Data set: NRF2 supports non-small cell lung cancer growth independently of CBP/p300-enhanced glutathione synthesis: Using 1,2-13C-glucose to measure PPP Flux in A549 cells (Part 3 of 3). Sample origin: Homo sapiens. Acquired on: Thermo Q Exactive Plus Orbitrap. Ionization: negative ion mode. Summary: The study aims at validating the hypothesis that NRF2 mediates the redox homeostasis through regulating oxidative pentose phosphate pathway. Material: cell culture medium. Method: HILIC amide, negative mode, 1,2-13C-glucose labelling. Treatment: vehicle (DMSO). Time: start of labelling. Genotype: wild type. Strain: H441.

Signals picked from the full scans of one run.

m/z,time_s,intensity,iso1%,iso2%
216.992,210,1.2e5,-,-
330.114,210,1.0e5,-,-
209.004,210,9.8e4,-,-
123.901,210,7.1e5,-,-
174.992,210,2.7e5,-,-
271.095,210,2.6e5,-,-
220.039,210,2.0e5,-,-
244.068,210,1.7e5,-,-
117.048,210,1.3e5,-,-
395.049,210,1.2e5,-,-
134.046,211,1.4e6,-,-
91.030,211,1.3e6,-,-
143.034,211,1.8e5,-,-
169.874,211,1.7e5,-,-
164.055,211,1.1e5,-,-
181.071,211,9.7e5,9,-
248.089,211,1.2e5,-,-
116.071,211,1.3e6,6,-
219.044,211,1.7e5,-,-
218.999,211,1.5e5,-,-
217.048,212,3.3e5,-,-
125.899,212,2.7e5,-,-
298.142,212,1.8e5,-,-
98.024,212,2.3e5,-,-
60.001,212,1.8e5,-,-
203.023,212,2.1e5,-,-
129.018,212,1.5e5,-,-
127.896,212,1.5e5,-,-
278.981,212,1.2e5,-,-
134.046,213,1.2e6,-,-
242.052,213,8.6e5,11,9
131.034,213,3.3e5,-,-
116.923,213,2.4e5,-,-
161.045,213,2.2e5,-,-
327.058,213,1.9e5,-,-
151.051,213,1.8e5,-,-
255.063,213,1.8e5,-,-
239.077,213,1.6e5,-,-
167.082,213,9.6e4,-,-
114.055,213,7.4e5,-,-
133.041,213,4.9e5,-,-
87.007,213,3.7e5,-,-
86.032,213,2.3e5,-,-
114.027,213,2.1e5,-,-
127.030,213,1.9e5,-,-
62.984,213,1.2e5,-,-
298.998,213,1.2e5,-,-
145.041,213,1.3e6,-,-
101.023,213,1.2e6,12,-
71.013,213,1.0e6,12,-
215.032,213,9.8e5,-,-
224.068,213,4.1e5,-,-
75.008,213,3.6e5,-,-
125.899,213,3.0e5,-,-
87.035,213,1.5e5,-,-
263.985,213,1.5e5,-,-
371.119,213,1.4e5,-,-
283.077,213,1.2e5,-,-
428.045,213,1.1e5,-,-
280.988,213,1.4e6,11,8
179.055,213,1.0e6,10,9
73.019,213,1.0e6,-,-
103.030,213,6.5e5,-,-
227.068,213,4.5e5,-,-
132.037,213,2.7e5,-,-
150.048,213,2.6e5,-,-
240.100,213,2.1e5,-,-
97.019,213,2.0e5,-,-
117.018,214,8.8e5,-,-
113.023,214,3.1e5,-,-
140.962,214,2.2e5,-,-
85.028,214,1.7e5,-,-
223.073,214,1.7e5,-,-
300.996,214,1.4e5,-,-
93.048,214,1.4e5,-,-
116.042,214,1.2e5,-,-
186.099,214,9.3e5,-,-
124.065,214,3.1e5,-,-
105.018,214,2.2e5,-,-
95.979,214,1.3e5,-,-
185.093,214,1.3e5,-,-
127.039,214,1.3e5,-,-
92.042,214,1.2e5,-,-
249.096,214,9.6e5,12,-
63.991,214,1.8e5,-,-
94.029,214,9.6e4,-,-
222.076,215,1.0e6,11,34
246.121,215,2.4e5,-,-
141.010,215,2.2e5,-,-
100.003,215,1.9e5,-,-
117.048,215,1.9e5,-,-
141.021,215,1.8e5,-,-
286.025,215,1.7e5,-,-
221.070,215,1.3e5,-,-
116.923,215,2.2e5,-,-
99.925,215,3.7e5,-,-
116.887,216,2.5e5,-,-
248.987,216,2.3e5,-,-
140.963,216,2.3e5,-,-
159.942,216,1.6e5,-,-
248.849,216,1.6e5,-,-
288.909,216,1.3e5,-,-
220.996,216,4.3e5,-,-
141.021,216,2.3e5,-,-
355.978,216,1.6e5,-,-
249.099,216,1.6e5,-,-
300.010,216,1.2e5,-,-
131.070,216,1.1e5,-,-
201.025,217,1.2e6,-,-
134.046,217,1.2e6,-,-
99.925,217,3.7e5,-,-
147.946,217,2.7e5,-,-
116.968,217,2.7e5,-,-
141.069,217,2.5e5,-,-
184.009,217,1.4e5,-,-
217.106,217,1.2e5,-,-
82.029,217,2.4e5,-,-
284.991,217,2.3e5,-,-
201.535,217,1.5e5,-,-
124.000,217,6.0e5,-,-
292.892,217,2.1e5,-,-
141.011,217,1.8e5,-,-
130.930,217,9.6e4,-,-
99.924,217,3.8e5,-,-
76.969,217,1.2e5,-,-
103.955,217,1.2e5,-,-
116.034,217,9.9e4,-,-
153.000,218,9.8e4,-,-
219.007,218,2.6e5,-,-
125.899,218,2.3e5,-,-
110.024,218,1.1e5,-,-
292.946,218,3.3e5,-,-
173.081,218,2.7e5,-,-
248.846,218,2.0e5,-,-
216.900,218,9.5e4,-,-
342.062,219,6.1e5,21,-
171.065,219,5.7e5,9,-
256.961,219,2.3e5,-,-
99.924,219,3.4e5,-,-
128.004,219,1.3e5,-,-
61.989,219,1.3e5,-,-
134.046,219,1.1e6,-,-
116.924,219,2.4e5,-,-
248.987,219,2.3e5,-,-
391.909,219,1.9e5,-,-
370.869,219,1.1e5,-,-
299.006,220,1.0e6,-,-
116.933,220,4.9e5,-,-
129.055,220,4.8e5,-,-
237.952,220,3.7e5,-,-
286.912,220,2.3e5,-,-
418.105,220,1.1e5,-,-
184.937,220,1.0e5,-,-
142.019,220,1.5e6,-,-
156.944,220,3.1e5,-,-
114.019,220,1.3e5,-,-
216.992,220,1.1e5,-,-
132.922,220,9.5e5,-,-
223.020,220,6.3e5,8,-
116.923,221,2.4e5,-,-
118.926,221,9.8e5,-,-
62.003,221,1.6e5,-,-
194.914,221,1.1e5,-,-
134.046,221,1.3e6,-,-
363.057,221,3.4e5,-,-
116.886,222,2.8e5,-,-
368.871,222,1.9e5,-,-
159.029,222,1.2e5,-,-
89.023,222,8.3e5,-,-
202.026,222,1.5e5,-,-
446.100,222,1.1e5,-,-
284.056,222,2.1e5,-,-
248.984,222,1.9e5,-,-
119.946,222,1.5e5,-,-
201.906,222,1.2e5,-,-
99.924,223,4.0e5,-,-
283.029,223,1.1e5,-,-
76.969,223,9.7e4,-,-
141.070,223,2.5e5,-,-
62.003,223,2.0e5,-,-
234.921,224,1.2e5,-,-
249.099,224,1.9e5,-,-
415.076,224,4.4e5,-,-
116.923,224,2.7e5,-,-
448.079,224,9.8e4,-,-
355.065,225,1.8e5,-,-
363.559,225,1.6e5,-,-
234.958,225,1.5e5,-,-
157.970,225,1.1e5,-,-
173.045,225,9.2e5,-,-
401.078,225,4.4e5,58,-
140.961,225,2.4e5,-,-
125.899,225,2.4e5,-,-
216.898,225,9.9e4,-,-
248.845,225,1.8e5,-,-
130.956,225,1.2e5,-,-
218.963,225,1.2e5,-,-
141.022,225,2.2e5,-,-
305.023,225,2.0e5,-,-
118.926,226,1.1e6,5,-
